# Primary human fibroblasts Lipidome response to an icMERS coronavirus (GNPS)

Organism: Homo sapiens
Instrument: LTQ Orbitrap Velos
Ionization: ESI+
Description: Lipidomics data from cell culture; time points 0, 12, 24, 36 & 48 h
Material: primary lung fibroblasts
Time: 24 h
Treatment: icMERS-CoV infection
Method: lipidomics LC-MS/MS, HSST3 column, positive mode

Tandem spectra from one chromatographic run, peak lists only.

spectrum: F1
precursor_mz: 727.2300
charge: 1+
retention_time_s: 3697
m_z: [709.7274, 708.8751, 684.6656, 683.6716, 670.7301, 609.6086, 596.8385, 595.7794, 585.6061, 364.2703]
rel_int: [686, 400, 535, 1000, 135, 379, 469, 169, 174, 151]

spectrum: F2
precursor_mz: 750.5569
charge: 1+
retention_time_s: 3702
m_z: [626.5837, 390.2733, 387.2890, 364.2625, 361.2732, 186.0772, 185.0766, 184.0730, 146.9811, 95.0855]
rel_int: [310, 52, 238, 60, 115, 116, 221, 1000, 64, 48]

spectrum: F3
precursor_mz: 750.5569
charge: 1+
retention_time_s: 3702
m_z: [732.7150, 626.7328, 609.6757, 392.3362, 390.3935, 387.2667, 364.3073, 361.2816, 185.0430, 184.1205]
rel_int: [498, 1000, 284, 430, 784, 404, 948, 168, 146, 384]

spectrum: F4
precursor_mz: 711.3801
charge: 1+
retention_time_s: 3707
m_z: [694.2582, 692.8319, 665.6300, 655.5767, 612.6763, 580.7500, 370.4075, 339.9977, 337.2992, 319.3486]
rel_int: [767, 128, 37, 55, 69, 48, 54, 225, 1000, 219]

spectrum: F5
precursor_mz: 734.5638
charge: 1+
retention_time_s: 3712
m_z: [716.7640, 715.7434, 593.6923, 592.7122, 395.3633, 394.3576, 393.3752, 392.3999, 185.0775, 184.0822]
rel_int: [77, 69, 209, 148, 100, 146, 140, 55, 36, 1000]

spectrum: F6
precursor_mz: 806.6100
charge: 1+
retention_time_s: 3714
m_z: [788.7582, 665.7170, 446.4373, 422.3872, 421.4081, 420.4373, 418.3856, 415.4162, 392.3492, 390.3572]
rel_int: [284, 652, 88, 110, 177, 101, 71, 512, 1000, 58]

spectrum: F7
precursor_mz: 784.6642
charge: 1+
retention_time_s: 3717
m_z: [767.8992, 766.7786, 725.6418, 643.7190, 642.8040, 622.7042, 604.6985, 601.6090, 309.2435, 183.9910]
rel_int: [24, 1000, 149, 286, 39, 43, 146, 27, 36, 137]

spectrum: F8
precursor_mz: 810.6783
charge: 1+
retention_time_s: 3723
m_z: [751.5863, 627.5898, 626.5779, 605.5475, 184.0729, 146.9814]
rel_int: [115, 234, 28, 43, 1000, 138]

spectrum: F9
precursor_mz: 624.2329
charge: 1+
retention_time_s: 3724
m_z: [300.0614, 299.0612, 295.1027, 240.0950, 239.0943, 226.0425, 225.0424, 222.0843, 221.0838, 149.0446]
rel_int: [248, 330, 304, 320, 588, 385, 881, 426, 1000, 622]

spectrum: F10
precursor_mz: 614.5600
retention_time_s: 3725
m_z: [595.6202, 441.4483, 280.2638, 268.2635, 266.2852, 265.2715, 264.2682, 262.2524, 250.2523, 248.2367]
rel_int: [78, 76, 90, 88, 224, 353, 1000, 549, 534, 223]

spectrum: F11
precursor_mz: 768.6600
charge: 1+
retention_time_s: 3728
m_z: [590.6135, 588.5989, 283.2820, 282.2789, 266.2747, 265.2717, 264.2684, 253.2716, 252.2683, 184.0730]
rel_int: [73, 47, 111, 112, 256, 968, 1000, 112, 135, 77]

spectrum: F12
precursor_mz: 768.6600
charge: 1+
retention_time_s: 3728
m_z: [606.7112, 605.7347, 590.7200, 589.7103, 588.6990, 587.7444, 586.7477, 266.2709, 265.2889, 264.3011]
rel_int: [220, 296, 117, 160, 717, 1000, 235, 85, 434, 475]
